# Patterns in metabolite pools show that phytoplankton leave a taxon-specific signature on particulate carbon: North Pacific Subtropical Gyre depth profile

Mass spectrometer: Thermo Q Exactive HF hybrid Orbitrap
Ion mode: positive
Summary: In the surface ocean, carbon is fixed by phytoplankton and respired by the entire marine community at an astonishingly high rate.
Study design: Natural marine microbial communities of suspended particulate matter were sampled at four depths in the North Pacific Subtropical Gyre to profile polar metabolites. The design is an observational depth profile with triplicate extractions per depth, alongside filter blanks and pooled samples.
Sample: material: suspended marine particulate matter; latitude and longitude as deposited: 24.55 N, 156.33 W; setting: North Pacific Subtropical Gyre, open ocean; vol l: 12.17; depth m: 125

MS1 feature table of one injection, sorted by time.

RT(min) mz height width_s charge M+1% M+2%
3.19 112.018 3.0e5 1 - - -
3.19 130.061 1.8e5 161 - - -
3.19 167.999 1.5e5 2 - - -
3.19 214.115 6.5e4 21 - - -
3.19 130.534 5.5e4 2 - - -
3.19 149.941 5.3e4 10 - - -
3.19 184.540 4.6e4 2 - - -
3.19 170.961 4.3e4 2 - - -
3.20 229.072 9.7e4 170 - - -
3.20 120.056 5.9e4 101 - - -
3.20 213.185 4.5e4 12 - - -
3.20 100.087 6.6e5 182 - - -
3.20 113.108 5.6e5 162 - - -
3.20 144.113 4.3e5 172 - - -
3.20 172.108 3.5e5 141 - - -
3.20 129.103 3.1e5 171 - - -
3.20 158.093 3.0e5 158 - - -
3.20 137.082 2.9e5 175 - - -
3.20 106.050 2.9e5 124 - - -
3.20 132.085 1.9e5 149 - - -
3.20 130.134 1.8e5 156 - - -
3.20 156.113 1.1e5 152 - - -
3.21 154.061 5.8e4 152 - - -
3.22 375.214 1.3e5 4 2 41 -
3.22 289.128 6.0e4 7 - - -
3.23 334.140 1.2e5 6 - - -
3.23 149.056 6.3e4 126 - - -
3.23 176.972 1.4e5 158 - - -
3.24 99.014 1.0e5 2 - - -
3.24 171.102 7.1e4 28 - - -
3.24 130.017 6.5e4 9 - - -
3.24 200.973 2.0e5 10 - - -
3.24 226.975 1.2e5 6 - - -
3.24 147.113 4.6e4 24 - - -
3.25 152.995 6.9e5 4 - - -
3.25 139.988 5.9e5 3 - - -
3.25 167.999 3.0e5 4 - - -
3.25 111.969 2.5e5 3 - - -
3.25 155.991 2.3e5 4 - - -
3.25 138.995 2.2e5 4 - - -
3.25 158.986 2.2e5 4 - - -
3.25 126.972 2.0e5 3 - - -
3.25 141.984 1.8e5 3 - - -
3.25 128.951 1.7e5 11 - - -
3.25 149.941 1.6e5 2 - - -
3.25 165.983 1.4e5 4 - - -
3.25 170.961 1.1e5 2 - - -
3.25 318.887 1.1e5 3 - - -
3.25 112.967 1.0e5 3 - - -
3.25 129.979 9.4e4 4 - - -
3.25 114.965 7.4e4 4 - - -
3.25 159.017 7.3e4 3 - - -
3.25 328.916 7.3e4 1 - - -
3.25 90.948 7.3e4 2 - - -
3.25 146.962 7.2e4 11 - - -
3.25 155.988 6.2e4 5 - - -
3.25 140.951 6.0e4 1 - - -
3.25 180.575 5.5e4 6 - - -
3.25 181.015 5.2e4 8 - - -
3.25 102.022 4.4e4 3 - - -
3.25 166.991 4.2e4 1 - - -
3.26 109.023 6.3e5 3 - - -
3.26 112.018 5.5e5 2 - - -
3.26 180.990 4.1e5 4 - - -
3.26 94.546 2.8e5 3 - - -
3.26 195.994 2.4e5 4 - - -
3.26 131.534 2.2e5 4 - - -
3.26 94.547 2.0e5 3 - - -
3.26 99.513 1.9e5 3 - - -
3.26 110.521 1.9e5 4 - - -
3.26 186.981 1.8e5 3 - - -
3.26 170.985 1.5e5 4 - - -
3.26 97.515 1.3e5 2 - - -
3.26 132.531 8.4e4 2 - - -
3.26 113.017 8.0e4 3 - - -
3.26 393.153 5.3e4 5 - - -
3.26 130.967 5.2e4 118 - - -
3.26 100.510 4.9e4 4 - - -
3.26 98.014 4.7e4 10 - - -
3.26 189.959 4.6e4 10 - - -
3.26 146.980 4.6e4 2 - - -
3.27 222.626 4.8e4 39 - - -
3.27 269.211 4.7e4 17 - - -
3.27 184.540 4.7e4 3 - - -
3.27 185.140 9.1e4 149 - - -
3.28 172.072 7.7e4 147 - - -
3.28 170.129 7.4e4 147 - - -
3.28 157.109 7.3e4 143 - - -
3.28 100.059 6.1e4 153 - - -
3.28 213.135 4.4e4 11 - - -
3.29 154.134 9.3e4 167 - - -
3.29 127.087 5.6e5 173 - - -
3.29 111.044 2.7e5 1 - - -
3.29 114.055 1.6e5 135 - - -
3.29 112.076 1.6e5 136 - - -
3.29 129.055 1.2e5 2 - - -
3.29 126.055 1.2e5 1 - - -
3.29 97.040 8.2e4 168 - - -
3.29 196.126 6.9e4 2 - - -
3.29 132.113 6.6e4 65 - - -
3.29 138.055 5.4e4 2 - - -
3.29 113.035 4.8e4 3 - - -
3.30 115.087 4.0e5 183 - - -
3.30 127.106 1.7e5 174 - - -
3.30 131.045 1.5e5 149 - - -
3.30 95.061 1.3e5 173 - - -
3.30 143.101 6.3e4 138 - - -
3.33 129.128 8.9e4 6 - - -
3.33 94.546 2.9e5 4 - - -
3.33 180.575 4.5e4 2 - - -
3.34 99.014 7.9e4 3 - - -
3.35 142.051 7.9e4 5 - - -
3.35 313.128 7.0e4 6 - - -
3.35 228.105 4.4e4 10 - - -
3.36 127.050 2.4e5 29 - - -
3.36 168.077 1.0e5 156 - - -
3.36 139.087 7.0e4 139 - - -
3.36 283.263 5.6e4 174 - - -
3.37 153.033 5.7e5 5 - - -
3.37 146.030 1.1e5 1 - - -
3.37 194.060 8.1e4 4 - - -
3.37 144.138 4.5e4 5 - - -
3.37 174.954 5.8e5 3 - - -
3.37 224.012 3.3e5 5 - - -
3.37 94.546 3.0e5 3 - - -
3.37 215.980 2.5e5 3 - - -
3.37 182.033 1.7e5 5 - - -
3.37 164.921 1.4e5 3 - - -
3.37 183.986 1.3e5 5 - - -
3.37 111.522 7.4e4 6 - - -
3.37 99.075 6.4e4 156 - - -
3.38 110.519 1.4e5 4 - - -
3.38 216.094 1.1e5 12 - - -
3.38 99.014 1.1e5 1 - - -
3.38 250.051 6.2e4 42 - - -
3.38 181.145 4.2e4 5 - - -
3.38 130.098 2.7e5 173 - - -
3.38 150.103 2.2e5 166 - - -
3.38 169.145 1.9e5 161 - - -
3.38 101.108 9.0e4 181 - - -
3.38 115.123 6.6e4 148 - - -
3.38 358.209 6.6e4 3 - - -
3.39 139.098 3.7e5 172 - - -
3.39 144.077 1.9e5 176 - - -
3.39 114.103 8.4e4 172 - - -
3.39 148.087 5.0e4 93 - - -
3.39 208.156 4.2e4 38 - - -
3.39 433.030 2.7e5 56 2 33 -
3.39 113.035 5.2e4 3 - - -
3.40 127.039 5.7e5 2 - - -
3.40 124.040 1.5e5 4 - - -
3.40 200.038 1.4e5 1 - - -
3.40 135.097 8.1e4 3 - - -
3.40 173.117 6.6e4 10 - - -
3.40 130.159 5.4e4 3 - - -
3.40 196.126 5.3e4 3 - - -
3.40 299.258 4.7e4 99 - - -
3.41 163.039 3.3e5 6 1 11 -
3.41 181.050 6.0e4 6 - - -
3.42 167.999 6.3e5 4 - - -
3.42 195.994 3.7e5 4 - - -
3.42 126.972 3.1e5 4 - - -
3.42 152.118 2.1e5 159 - - -
3.42 165.983 2.0e5 4 - - -
3.42 102.075 1.5e5 177 - - -
3.42 125.091 1.3e5 116 - - -
3.42 111.522 1.1e5 2 - - -
3.42 140.951 8.1e4 4 - - -
3.42 117.960 8.1e4 5 - - -
3.42 146.030 5.7e4 4 - - -
3.42 103.032 4.3e4 3 - - -
3.43 210.019 4.9e4 98 - - -
3.43 157.029 5.0e4 8 - - -
3.44 185.104 5.7e4 140 - - -
3.44 225.991 7.6e4 16 - - -
3.45 196.048 6.7e5 16 - - -
3.45 152.036 6.6e5 3 1 8 -
3.45 159.969 6.5e5 4 - - -
3.45 124.041 6.4e5 3 - - -
3.45 192.062 6.2e5 3 1 12 15
3.45 112.018 6.1e5 3 - - -
3.45 94.546 5.6e5 3 - - -
3.45 128.020 5.1e5 4 1 10 12
3.45 180.990 5.0e5 3 - - -
3.45 182.033 4.0e5 2 1 14 43
3.45 224.012 3.9e5 4 - - -
3.45 138.995 3.8e5 2 - - -
3.45 131.534 3.6e5 3 - - -
3.45 155.991 3.4e5 3 - - -
3.45 158.986 3.2e5 3 - - -
3.45 185.965 2.8e5 2 - - -
3.45 110.521 2.6e5 3 - - -
3.45 141.984 2.5e5 3 - - -
3.45 111.969 2.4e5 3 - - -
3.45 144.982 2.1e5 4 - - -
3.45 110.519 2.0e5 3 - - -
3.45 170.961 2.0e5 2 - - -
3.45 181.988 2.0e5 4 - - -
3.45 149.941 2.0e5 4 - - -
3.45 318.887 1.8e5 2 - - -
3.45 186.981 1.7e5 2 - - -
3.45 169.046 1.6e5 4 - - -
3.45 308.858 1.5e5 2 - - -
3.45 111.522 1.5e5 2 - - -
3.45 141.007 1.5e5 3 - - -
3.45 99.513 1.5e5 3 - - -
3.45 132.531 1.4e5 2 - - -
3.45 183.986 1.4e5 3 - - -
3.45 99.014 1.4e5 2 - - -
3.45 244.958 1.3e5 3 - - -
3.45 276.908 1.3e5 3 - - -
3.45 159.017 1.3e5 2 - - -
3.45 286.937 1.2e5 3 - - -
3.45 254.987 1.2e5 3 - - -
3.45 231.970 1.1e5 2 - - -
3.45 155.988 1.0e5 3 - - -
3.45 211.988 1.0e5 2 - - -
3.45 173.957 9.9e4 4 - - -
3.45 246.955 9.1e4 4 - - -
3.45 310.855 8.9e4 1 - - -
3.45 146.980 8.7e4 4 - - -
3.45 114.965 8.6e4 12 - - -
3.45 226.991 8.5e4 3 - - -
3.45 181.015 8.4e4 8 - - -
3.45 129.979 8.2e4 6 - - -
3.45 187.962 7.8e4 3 - - -
3.45 226.012 7.5e4 5 - - -
3.45 109.524 7.4e4 7 - - -
3.45 278.905 7.4e4 3 - - -
3.45 113.017 6.9e4 7 - - -
3.45 180.575 6.8e4 3 - - -
3.45 328.916 6.7e4 3 - - -
3.45 166.991 6.7e4 8 - - -
3.45 133.975 6.5e4 3 - - -
3.45 175.535 6.4e4 20 - - -
3.45 161.014 6.4e4 3 - - -
3.45 189.959 6.0e4 4 - - -
3.45 212.012 5.8e4 14 - - -
3.45 176.952 5.7e4 3 - - -
3.45 143.004 5.6e4 2 - - -
3.45 168.565 5.4e4 3 - - -
3.45 234.947 5.1e4 2 - - -
3.45 160.984 5.0e4 3 - - -
3.45 323.091 4.2e4 3 - - -
3.46 129.122 7.2e4 171 - - -
3.46 213.149 6.4e4 10 - - -
3.46 125.108 4.3e4 93 - - -
3.46 136.062 3.8e5 1 - - -
3.46 294.000 1.3e5 16 - - -
3.46 490.757 6.5e4 4 - - -
3.46 194.041 5.6e4 15 - - -
3.46 120.056 4.2e4 50 - - -
3.47 130.534 1.4e5 8 - - -
3.47 97.515 1.2e5 4 - - -
3.47 98.014 5.1e4 16 - - -
3.48 154.098 1.6e5 170 - - -
3.48 107.061 9.8e4 167 - - -
3.48 96.069 4.4e4 15 - - -
3.49 140.118 1.4e5 157 - - -
3.49 141.114 1.1e5 163 - - -
3.49 211.119 7.2e4 138 - - -
3.49 142.134 5.5e4 155 - - -
3.49 142.004 4.6e4 39 - - -
3.49 228.105 4.3e4 16 - - -
3.50 165.114 2.9e5 153 - - -
3.50 181.109 1.5e5 156 - - -
3.50 183.088 4.7e4 43 - - -
3.50 90.507 4.6e4 11 - - -
3.50 216.097 1.3e5 11 - - -
3.51 180.575 7.8e4 4 - - -
3.51 206.140 7.2e4 45 - - -
3.51 276.908 4.6e4 2 - - -
3.51 138.066 2.5e5 193 - - -
3.51 308.858 5.8e4 3 - - -
3.51 254.987 5.4e4 2 - - -
3.52 211.131 9.6e4 3 - - -
3.53 171.138 4.8e5 4 1 10 -
3.53 94.546 3.3e5 5 - - -
3.53 111.044 2.4e5 2 - - -
3.53 251.186 1.1e5 9 - - -
3.53 126.055 9.5e4 1 - - -
3.53 144.066 6.2e4 4 - - -
3.53 142.086 5.9e4 8 - - -
3.53 132.102 5.8e4 6 - - -
3.53 195.050 5.1e4 2 - - -
3.53 248.051 4.9e4 29 - - -
3.53 109.065 4.8e4 7 - - -
3.53 195.102 4.6e4 3 - - -
3.53 197.117 4.5e4 6 - - -
3.53 98.080 4.4e4 34 - - -
3.53 323.091 4.3e4 6 - - -
3.54 418.553 1.2e5 4 - - -
3.54 151.076 4.2e4 5 - - -
3.54 488.729 7.4e4 4 - - -
3.56 94.546 4.6e5 8 - - -
3.56 196.550 1.1e5 16 - - -
3.56 99.014 8.4e4 5 - - -
3.56 271.118 6.1e4 11 - - -
3.56 95.546 5.0e4 7 - - -
3.57 171.124 6.8e4 120 - - -
3.58 156.991 6.2e5 7 - - -
3.58 167.129 3.6e5 167 - - -
3.58 112.095 1.1e5 168 - - -
3.58 142.052 9.8e4 9 - - -
3.58 187.962 5.4e4 4 - - -
3.58 231.970 4.9e4 4 - - -
3.58 158.129 4.7e4 111 - - -
3.59 115.051 6.3e5 189 - - -
3.59 216.095 1.1e5 7 - - -
3.60 511.241 7.1e4 4 - - -
3.60 111.081 5.2e4 12 - - -
3.60 99.014 6.6e4 7 - - -
3.61 273.167 1.5e5 9 - - -
3.61 163.039 1.5e5 5 - - -
3.61 415.254 5.3e4 3 - - -
3.61 109.077 5.5e5 165 1 6 -
3.61 122.072 4.5e5 193 - - -
3.61 136.087 1.3e5 94 - - -
3.61 179.129 4.6e4 12 - - -
3.62 432.281 1.2e5 4 - - -
3.62 180.575 7.3e4 5 - - -
3.62 171.102 5.8e4 11 - - -
3.63 216.096 1.0e5 7 - - -
3.63 169.109 9.5e4 100 - - -
3.63 144.066 5.4e4 18 - - -
3.63 473.778 4.9e4 6 - - -
3.64 167.093 6.6e4 130 - - -
3.64 123.092 5.2e4 146 - - -
3.64 214.115 4.8e4 8 - - -
3.68 200.991 4.4e4 13 - - -
3.68 195.088 3.0e5 325 - - -
3.68 138.103 2.8e5 114 - - -
3.68 241.105 9.6e4 4 - - -
3.69 264.181 4.9e4 3 - - -
3.70 250.180 1.0e5 4 - - -
3.70 142.052 6.3e4 2 - - -
3.70 285.205 5.3e4 3 - - -
3.72 416.250 2.7e5 3 1 18 -
3.72 444.281 8.5e4 3 - - -
3.72 446.260 4.8e4 3 - - -
3.72 421.205 2.2e5 3 1 23 -
3.72 141.077 6.2e4 100 - - -
3.73 399.223 1.1e5 3 - - -
3.73 163.098 1.0e5 108 - - -
3.73 178.109 5.6e4 87 - - -
3.73 180.125 5.0e4 58 - - -
3.73 111.081 4.7e4 2 - - -
3.74 331.137 4.2e4 2 - - -
3.74 99.092 4.7e5 170 - - -
3.74 112.087 3.4e5 177 - - -
3.74 128.082 2.9e5 174 - - -
3.74 153.114 1.0e5 63 - - -
3.75 141.047 6.1e5 1 - - -
3.75 375.163 6.0e5 3 1 16 -
3.75 239.089 4.3e5 4 1 11 -
3.75 370.208 3.6e5 3 1 14 -
3.75 398.239 2.5e5 3 1 20 -
3.75 335.170 1.8e5 3 1 17 -
3.75 262.165 1.3e5 4 - - -
3.75 173.081 1.2e5 5 - - -
3.75 234.134 1.2e5 4 - - -
3.75 180.575 5.6e4 3 - - -
3.75 199.097 4.2e4 7 - - -
3.76 260.186 8.0e4 4 - - -
3.76 279.171 8.0e4 5 - - -
3.77 180.574 6.5e4 5 - - -
3.77 194.041 4.8e4 20 - - -
3.77 111.081 4.2e4 9 - - -
3.78 216.096 9.4e4 6 - - -
3.78 142.052 8.5e4 5 - - -
3.78 200.991 4.7e4 14 - - -
3.78 214.115 4.5e4 7 - - -
3.79 253.658 4.6e4 2 - - -
3.79 171.101 5.1e4 2 - - -
3.80 233.608 7.8e4 3 - - -
3.82 123.046 4.8e4 11 - - -
3.83 171.102 5.0e4 5 - - -
3.83 216.095 1.0e5 9 - - -
3.83 180.575 6.4e4 9 - - -
3.84 343.137 9.6e4 4 - - -
3.84 338.181 5.0e4 4 - - -
3.84 390.888 4.4e4 2 - - -
3.85 335.170 9.2e4 3 - - -
3.85 432.574 6.3e4 3 3 58 -
3.85 366.213 5.0e4 5 - - -
3.85 375.163 3.0e5 3 1 15 -
3.85 370.208 1.6e5 3 - - -
3.85 398.239 1.3e5 3 - - -
3.86 159.969 2.2e5 8 - - -
3.86 183.986 1.3e5 3 - - -
3.86 194.060 8.1e4 13 - - -
3.86 193.063 7.0e4 16 - - -
3.86 114.965 4.6e4 5 - - -
3.86 152.036 4.7e5 13 - - -
3.86 99.014 5.7e4 2 - - -
3.86 159.017 5.0e4 11 - - -
3.87 125.038 6.4e5 14 - - -
3.87 124.041 5.4e5 3 - - -
3.87 139.988 5.3e5 3 - - -
3.87 215.980 4.0e5 2 - - -
